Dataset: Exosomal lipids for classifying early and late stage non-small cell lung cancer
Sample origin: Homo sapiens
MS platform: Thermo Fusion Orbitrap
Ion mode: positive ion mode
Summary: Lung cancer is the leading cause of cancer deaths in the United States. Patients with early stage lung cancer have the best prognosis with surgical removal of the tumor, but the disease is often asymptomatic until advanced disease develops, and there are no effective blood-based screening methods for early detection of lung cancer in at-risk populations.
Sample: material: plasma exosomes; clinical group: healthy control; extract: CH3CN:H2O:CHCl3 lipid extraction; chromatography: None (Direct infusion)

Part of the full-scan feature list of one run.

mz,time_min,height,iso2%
388.394,1.06,1.7e6,-
550.629,1.06,1.1e6,-
284.331,1.06,6.6e5,-
424.282,1.06,2.1e5,-
410.472,1.06,1.2e5,-
300.202,1.15,1.5e6,-
685.415,1.15,7.6e5,-
376.298,1.15,7.6e5,-
687.548,1.15,6.3e5,10
701.410,1.15,5.7e5,12
548.504,1.15,4.6e5,-
696.607,1.15,4.4e5,-
242.925,1.15,2.9e5,-
446.888,1.15,2.7e5,-
329.243,1.15,2.5e5,-
514.875,1.15,2.3e5,-
301.211,1.15,2.1e5,-
582.863,1.15,2.0e5,-
650.850,1.15,1.9e5,-
437.186,1.15,1.5e5,-
718.838,1.15,1.5e5,-
345.231,1.15,1.5e5,-
465.218,1.15,1.4e5,-
397.230,1.15,1.4e5,-
711.548,1.15,1.4e5,-
378.900,1.15,1.3e5,-
282.279,1.15,1.3e5,-
307.227,1.15,9.1e4,-
689.563,1.15,8.3e4,-
315.136,1.15,6.9e4,-
291.232,1.15,6.4e4,-
585.428,1.15,3.9e4,-
229.216,1.15,3.1e4,-
1213.418,1.32,5.7e4,-
620.077,1.41,4.5e4,-
906.826,1.50,5.2e4,-
339.345,1.59,2.3e6,-
360.324,1.59,2.0e6,2
336.326,1.59,4.0e5,-
321.315,1.59,2.2e5,-
